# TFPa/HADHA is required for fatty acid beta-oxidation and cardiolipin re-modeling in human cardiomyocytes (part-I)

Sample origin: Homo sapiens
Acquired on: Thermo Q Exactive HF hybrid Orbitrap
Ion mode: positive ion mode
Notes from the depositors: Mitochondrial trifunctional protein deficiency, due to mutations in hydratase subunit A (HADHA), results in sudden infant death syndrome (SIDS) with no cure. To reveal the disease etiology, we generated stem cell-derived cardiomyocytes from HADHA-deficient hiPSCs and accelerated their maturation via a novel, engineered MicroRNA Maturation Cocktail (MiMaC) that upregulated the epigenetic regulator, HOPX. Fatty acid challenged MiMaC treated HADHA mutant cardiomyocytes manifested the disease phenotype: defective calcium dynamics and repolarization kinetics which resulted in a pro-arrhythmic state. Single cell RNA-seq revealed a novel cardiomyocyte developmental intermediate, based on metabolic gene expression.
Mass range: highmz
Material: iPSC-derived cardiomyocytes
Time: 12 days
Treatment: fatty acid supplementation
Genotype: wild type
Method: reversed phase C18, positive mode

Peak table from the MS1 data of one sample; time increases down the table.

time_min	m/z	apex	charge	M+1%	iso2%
5.81	1598.1756	2.5e4	-	-	-
5.81	1370.1341	8.7e4	-	-	-
5.81	1551.1954	3.6e4	-	-	-
5.81	1575.1913	3.4e4	-	-	-
5.81	1352.0596	3.3e4	1	87	-
5.81	1652.0986	2.7e4	-	-	-
5.82	1371.1364	7.8e4	-	-	-
5.82	1474.0511	3.9e4	1	95	-
5.82	1250.0395	3.3e4	1	79	-
5.82	1496.0235	2.9e4	1	124	-
5.82	1441.0188	2.8e4	-	-	-
5.82	1339.9799	2.5e4	-	-	-
5.83	1252.9387	2.7e4	-	-	-
5.83	1641.1129	2.6e4	-	-	-
5.83	1347.8849	1.8e5	1	100	47
5.83	1370.9602	1.7e5	-	-	-
5.83	1525.0651	5.5e4	-	-	-
5.83	1203.9875	2.9e4	-	-	-
5.84	1471.1148	3.1e4	-	-	-
5.84	1225.9692	2.9e4	-	-	-
5.84	1580.0082	3.8e4	1	94	-
5.84	1490.0609	3.6e4	1	82	-
5.84	1372.1369	3.3e4	-	-	-
5.85	1371.9637	1.8e5	1	52	15
5.85	1325.9047	1.7e5	1	99	45
5.85	1378.0650	1.6e5	1	75	40
5.85	1346.1322	1.1e5	1	71	39
5.85	1588.0810	8.9e4	1	105	-
5.85	1493.0963	8.8e4	-	-	-
5.85	1522.0369	8.6e4	1	91	-
5.85	1413.0053	8.5e4	1	92	-
5.85	1400.0513	8.4e4	1	89	-
5.85	1422.0253	6.1e4	1	102	50
5.85	1345.1231	6.0e4	-	-	-
5.85	1334.0948	5.9e4	-	-	-
5.85	1515.0668	5.7e4	-	-	-
5.85	1472.0238	5.6e4	-	-	-
5.85	1444.0093	5.6e4	1	80	39
5.85	1610.0630	5.6e4	1	68	-
5.85	1298.0382	5.4e4	1	82	-
